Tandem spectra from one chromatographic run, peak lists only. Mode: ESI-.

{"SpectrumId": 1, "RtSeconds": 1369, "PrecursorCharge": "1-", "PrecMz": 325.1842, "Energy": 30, "x": [61.9884, 64.8826, 108.0357, 242.0593, 325.1862], "ab": [370, 209, 242, 198, 1000]}

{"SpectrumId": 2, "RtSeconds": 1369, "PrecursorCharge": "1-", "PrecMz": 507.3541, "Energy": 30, "x": [59.0138, 67.3473, 447.3346], "ab": [1000, 160, 229]}

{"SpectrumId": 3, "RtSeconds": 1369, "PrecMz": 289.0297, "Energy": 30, "x": [51.9268, 59.0138, 60.0173, 61.9884, 79.8925, 130.9916, 186.9647, 204.9755, 228.9754, 229.9832], "ab": [35, 1000, 130, 47, 28, 24, 31, 71, 124, 31]}

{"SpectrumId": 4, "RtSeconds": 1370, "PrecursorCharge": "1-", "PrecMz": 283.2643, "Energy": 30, "x": [283.2644, 283.3287, 283.3471], "ab": [1000, 5, 7]}

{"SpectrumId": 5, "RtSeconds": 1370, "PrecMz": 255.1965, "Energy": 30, "x": [255.2049, 255.2329], "ab": [24, 1000]}

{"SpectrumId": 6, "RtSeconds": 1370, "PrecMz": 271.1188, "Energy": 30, "x": [56.5252, 63.8345, 73.4249, 106.2488, 196.5461], "ab": [865, 831, 1000, 838, 785]}

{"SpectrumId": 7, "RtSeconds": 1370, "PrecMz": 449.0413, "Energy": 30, "x": [121.0295, 141.0173, 194.1729, 203.0325], "ab": [562, 342, 237, 1000]}

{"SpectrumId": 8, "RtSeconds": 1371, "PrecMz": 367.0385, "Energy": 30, "x": [59.0137, 83.9606, 121.0294, 126.8451, 141.0163, 203.0320, 204.0322, 269.9684, 284.2693], "ab": [132, 87, 1000, 90, 128, 562, 110, 90, 227]}

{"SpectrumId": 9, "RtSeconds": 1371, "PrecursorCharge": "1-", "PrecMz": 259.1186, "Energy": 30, "x": [59.0138, 87.0090, 121.0297, 132.0247, 158.9171, 244.0584, 244.0907, 259.1202], "ab": [684, 390, 1000, 439, 403, 398, 454, 600]}

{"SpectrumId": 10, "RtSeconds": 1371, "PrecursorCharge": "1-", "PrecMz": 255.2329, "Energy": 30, "x": [255.2036, 255.2328], "ab": [27, 1000]}

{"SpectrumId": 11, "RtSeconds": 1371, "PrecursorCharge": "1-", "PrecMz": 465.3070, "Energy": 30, "x": [59.0138, 61.9882, 117.9844, 261.1949, 405.2843], "ab": [1000, 147, 115, 132, 281]}

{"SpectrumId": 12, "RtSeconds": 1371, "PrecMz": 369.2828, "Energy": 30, "x": [59.0140, 61.9883, 73.9000, 99.0087, 146.9653, 369.2825], "ab": [646, 442, 197, 437, 239, 1000]}

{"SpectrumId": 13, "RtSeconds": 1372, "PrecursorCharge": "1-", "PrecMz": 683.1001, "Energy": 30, "x": [75.4893, 85.6937, 110.1493, 216.8575, 569.6866], "ab": [808, 854, 930, 1000, 840]}

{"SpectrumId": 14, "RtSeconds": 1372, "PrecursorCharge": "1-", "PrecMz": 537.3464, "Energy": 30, "x": [59.0139, 69.0758, 477.3341, 487.1607], "ab": [1000, 825, 922, 960]}

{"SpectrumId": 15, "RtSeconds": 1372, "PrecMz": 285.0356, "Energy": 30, "x": [59.0137, 121.0293, 203.0331, 263.3139], "ab": [322, 1000, 206, 54]}

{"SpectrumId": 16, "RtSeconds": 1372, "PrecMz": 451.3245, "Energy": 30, "x": [58.9214, 61.9880, 121.0294, 146.9664, 287.8079, 398.3474], "ab": [88, 128, 1000, 102, 82, 119]}

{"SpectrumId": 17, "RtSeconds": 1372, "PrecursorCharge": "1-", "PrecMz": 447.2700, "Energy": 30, "x": [59.0140, 60.0860, 227.0349, 283.2649, 365.2679, 389.7374], "ab": [297, 287, 289, 1000, 764, 280]}

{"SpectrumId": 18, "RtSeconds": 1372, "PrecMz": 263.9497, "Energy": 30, "x": [120.7638, 172.5289, 225.0613, 250.7323], "ab": [935, 912, 948, 1000]}

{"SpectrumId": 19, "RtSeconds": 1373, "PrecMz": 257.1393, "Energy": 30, "x": [118.6143], "ab": [1000]}

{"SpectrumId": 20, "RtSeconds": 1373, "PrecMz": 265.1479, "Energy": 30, "x": [121.0294, 170.0844, 261.8847, 265.1484], "ab": [1000, 81, 89, 356]}

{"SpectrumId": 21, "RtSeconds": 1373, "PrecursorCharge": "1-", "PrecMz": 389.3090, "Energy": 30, "x": [59.0139, 143.9914], "ab": [1000, 22]}

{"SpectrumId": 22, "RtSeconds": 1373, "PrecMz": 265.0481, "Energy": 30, "x": [88.8901, 91.0886, 121.0296], "ab": [88, 98, 1000]}

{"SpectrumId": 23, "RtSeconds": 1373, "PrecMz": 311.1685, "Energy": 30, "x": [58.0880, 213.9325, 223.2070, 235.9739, 267.1979, 286.2389, 291.2600, 311.1694], "ab": [219, 242, 628, 417, 521, 244, 279, 1000]}

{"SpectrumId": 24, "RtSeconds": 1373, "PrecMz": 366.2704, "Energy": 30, "x": [59.0139, 61.9884, 119.9474, 121.0294, 185.9672, 197.7853, 203.0328, 206.8443, 284.2673, 308.9660], "ab": [213, 234, 579, 1000, 200, 179, 651, 174, 618, 198]}

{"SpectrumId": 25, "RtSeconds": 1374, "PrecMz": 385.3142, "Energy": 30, "x": [51.0121, 176.2186, 193.0020, 287.2538, 297.3381, 369.2824, 385.3141], "ab": [796, 998, 900, 806, 853, 832, 1000]}

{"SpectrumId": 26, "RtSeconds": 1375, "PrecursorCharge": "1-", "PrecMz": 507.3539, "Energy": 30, "x": [59.0138, 88.0512, 139.0368], "ab": [1000, 185, 174]}

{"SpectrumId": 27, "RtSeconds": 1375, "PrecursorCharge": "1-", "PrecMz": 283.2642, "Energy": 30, "x": [283.2643, 283.3470], "ab": [1000, 7]}

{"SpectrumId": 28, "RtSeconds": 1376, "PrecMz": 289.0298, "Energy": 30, "x": [59.0138, 60.0173, 61.9884, 115.1488, 127.1459, 137.0618, 204.9751, 228.9746, 229.9811], "ab": [1000, 117, 41, 26, 28, 29, 90, 129, 52]}

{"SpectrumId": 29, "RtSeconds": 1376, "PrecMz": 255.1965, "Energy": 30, "x": [255.2044, 255.2329], "ab": [26, 1000]}

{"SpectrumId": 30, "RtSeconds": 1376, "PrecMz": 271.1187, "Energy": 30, "x": [83.3983, 122.4100, 170.8701, 271.1194], "ab": [772, 595, 566, 1000]}

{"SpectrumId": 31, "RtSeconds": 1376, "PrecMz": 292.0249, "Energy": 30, "x": [59.0139, 61.9882, 66.9268, 248.2018, 277.7752], "ab": [441, 1000, 166, 468, 140]}

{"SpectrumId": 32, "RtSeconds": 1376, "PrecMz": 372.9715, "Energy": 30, "x": [59.0140, 61.9882, 127.0018, 141.0167, 143.9913, 149.9860, 164.0629, 165.0697], "ab": [237, 1000, 266, 231, 234, 172, 181, 176]}

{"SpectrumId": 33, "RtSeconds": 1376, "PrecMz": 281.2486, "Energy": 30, "x": [116.9724, 281.2487], "ab": [44, 1000]}

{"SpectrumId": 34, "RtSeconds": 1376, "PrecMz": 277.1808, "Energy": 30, "x": [55.0174, 59.0138, 182.7112, 222.4207, 277.1826], "ab": [109, 159, 109, 115, 1000]}

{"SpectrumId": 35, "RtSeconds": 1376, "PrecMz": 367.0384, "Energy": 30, "x": [50.0475, 57.9030, 58.0599, 73.0784, 121.0294, 141.0171, 143.9327, 203.0320, 284.2694, 308.9684], "ab": [82, 80, 87, 81, 1000, 126, 80, 459, 184, 113]}

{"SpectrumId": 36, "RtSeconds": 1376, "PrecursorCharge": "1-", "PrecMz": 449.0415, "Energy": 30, "x": [121.0299, 141.0169, 203.0319, 234.8036], "ab": [718, 449, 1000, 212]}

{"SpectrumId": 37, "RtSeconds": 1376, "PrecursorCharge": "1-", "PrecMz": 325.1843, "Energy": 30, "x": [59.0141, 61.9882, 102.5761, 113.3418, 325.1863], "ab": [209, 275, 198, 221, 1000]}

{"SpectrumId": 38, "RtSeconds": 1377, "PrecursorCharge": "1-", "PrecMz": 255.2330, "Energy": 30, "x": [255.2042, 255.2329], "ab": [27, 1000]}

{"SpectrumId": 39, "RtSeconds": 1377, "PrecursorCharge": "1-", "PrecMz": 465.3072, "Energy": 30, "x": [59.0138, 79.0216, 92.9580, 405.2876], "ab": [1000, 123, 136, 383]}

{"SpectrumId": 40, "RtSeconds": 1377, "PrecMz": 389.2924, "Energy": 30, "x": [59.0138, 143.9919], "ab": [1000, 27]}

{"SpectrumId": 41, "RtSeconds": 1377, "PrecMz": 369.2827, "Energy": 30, "x": [59.0139, 61.0357, 61.9882, 99.0088, 141.0167, 325.3137, 369.2822], "ab": [696, 180, 276, 390, 222, 209, 1000]}

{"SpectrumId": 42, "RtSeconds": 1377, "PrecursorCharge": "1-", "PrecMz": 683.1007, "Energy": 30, "x": [196.8833, 206.0393, 211.9285, 363.3542], "ab": [949, 1000, 957, 922]}

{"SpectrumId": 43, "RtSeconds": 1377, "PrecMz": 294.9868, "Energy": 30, "x": [50.0462, 59.0140, 152.8239], "ab": [675, 1000, 666]}

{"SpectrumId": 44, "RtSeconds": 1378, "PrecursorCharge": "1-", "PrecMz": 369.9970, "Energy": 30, "x": [59.0139, 61.9883, 141.0170, 230.1888, 287.9946, 344.1073, 361.0039], "ab": [1000, 380, 520, 245, 441, 292, 276]}

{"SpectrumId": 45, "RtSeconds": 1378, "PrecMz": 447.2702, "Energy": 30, "x": [59.0138, 141.0172, 164.8810, 283.2652, 365.2669], "ab": [481, 503, 301, 1000, 689]}

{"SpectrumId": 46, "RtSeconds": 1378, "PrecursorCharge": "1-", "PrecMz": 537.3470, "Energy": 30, "x": [59.0138, 61.9882, 141.0166, 477.3270], "ab": [1000, 482, 549, 818]}

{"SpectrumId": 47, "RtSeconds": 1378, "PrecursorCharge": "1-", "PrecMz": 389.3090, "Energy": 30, "x": [59.0139, 143.9913], "ab": [1000, 23]}

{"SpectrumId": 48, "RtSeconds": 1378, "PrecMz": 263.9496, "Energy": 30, "x": [52.8793, 59.0137, 62.6554, 95.9647, 156.3162], "ab": [625, 1000, 708, 640, 735]}

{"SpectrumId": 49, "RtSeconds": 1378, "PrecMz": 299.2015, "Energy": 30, "x": [56.0498, 59.0139, 61.8894, 95.9532, 143.0711, 217.0031, 239.1591, 299.1998], "ab": [158, 385, 177, 158, 177, 363, 180, 1000]}

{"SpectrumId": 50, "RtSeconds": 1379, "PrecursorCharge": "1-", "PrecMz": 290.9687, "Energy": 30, "x": [59.0139, 61.9883, 69.0349, 127.0014, 127.0126, 184.9544, 206.2382], "ab": [140, 1000, 40, 62, 37, 46, 34]}

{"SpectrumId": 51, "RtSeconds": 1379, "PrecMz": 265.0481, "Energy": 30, "x": [90.0501, 108.1455, 121.0293, 217.0420], "ab": [96, 99, 1000, 93]}

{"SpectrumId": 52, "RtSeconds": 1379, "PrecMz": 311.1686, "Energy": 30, "x": [65.0830, 83.0252, 101.0809, 223.2075, 235.9758, 267.1961, 311.1707], "ab": [230, 440, 231, 1000, 323, 489, 965]}

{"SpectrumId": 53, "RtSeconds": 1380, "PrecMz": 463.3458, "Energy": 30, "x": [59.0139, 81.1081, 283.2654, 403.3074, 409.4961], "ab": [384, 119, 1000, 297, 135]}

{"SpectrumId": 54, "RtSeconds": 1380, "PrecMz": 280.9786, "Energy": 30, "x": [50.9868, 116.9725, 118.9909], "ab": [309, 1000, 293]}

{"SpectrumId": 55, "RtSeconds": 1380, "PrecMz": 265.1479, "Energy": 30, "x": [54.1764, 63.2103, 82.4082, 101.8294, 121.0293, 158.6868, 265.1490], "ab": [86, 97, 79, 94, 1000, 95, 318]}

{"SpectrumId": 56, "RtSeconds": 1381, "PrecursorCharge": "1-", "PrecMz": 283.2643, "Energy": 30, "x": [283.1831, 283.1982, 283.2643, 283.3291, 283.3466], "ab": [6, 5, 1000, 6, 7]}

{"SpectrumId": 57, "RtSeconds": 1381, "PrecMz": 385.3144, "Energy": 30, "x": [91.0218, 95.9249, 240.9047, 369.2849, 385.3127], "ab": [433, 354, 358, 1000, 452]}

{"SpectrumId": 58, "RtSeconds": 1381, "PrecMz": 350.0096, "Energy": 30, "x": [59.0139, 61.9881, 121.0293, 148.9745, 191.8710, 252.9339], "ab": [560, 221, 1000, 212, 198, 208]}

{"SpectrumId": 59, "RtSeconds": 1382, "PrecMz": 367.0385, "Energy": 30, "x": [59.0138, 121.0294, 141.0173, 203.0317, 269.7376, 282.0700, 284.2661], "ab": [133, 1000, 170, 609, 115, 106, 211]}

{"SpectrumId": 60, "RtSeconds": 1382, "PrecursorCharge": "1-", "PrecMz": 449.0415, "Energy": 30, "x": [110.9264, 121.0295, 132.0257, 141.0177, 142.0045, 184.9601, 203.0330], "ab": [259, 600, 224, 432, 233, 249, 1000]}

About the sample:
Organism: Caenorhabditis elegans
Acquired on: Thermo Orbitrap ID-X Tribrid
Preparation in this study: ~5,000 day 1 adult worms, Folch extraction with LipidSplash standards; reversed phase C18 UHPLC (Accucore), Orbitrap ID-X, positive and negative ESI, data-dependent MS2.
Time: day 1 adult
Genotype: osm-8(dr170) mutant
Material: whole worms (day 1 adults)
Method: negative mode lipidomics, C18
Medium: NGM plates with OP50, 51 mM NaCl
Title: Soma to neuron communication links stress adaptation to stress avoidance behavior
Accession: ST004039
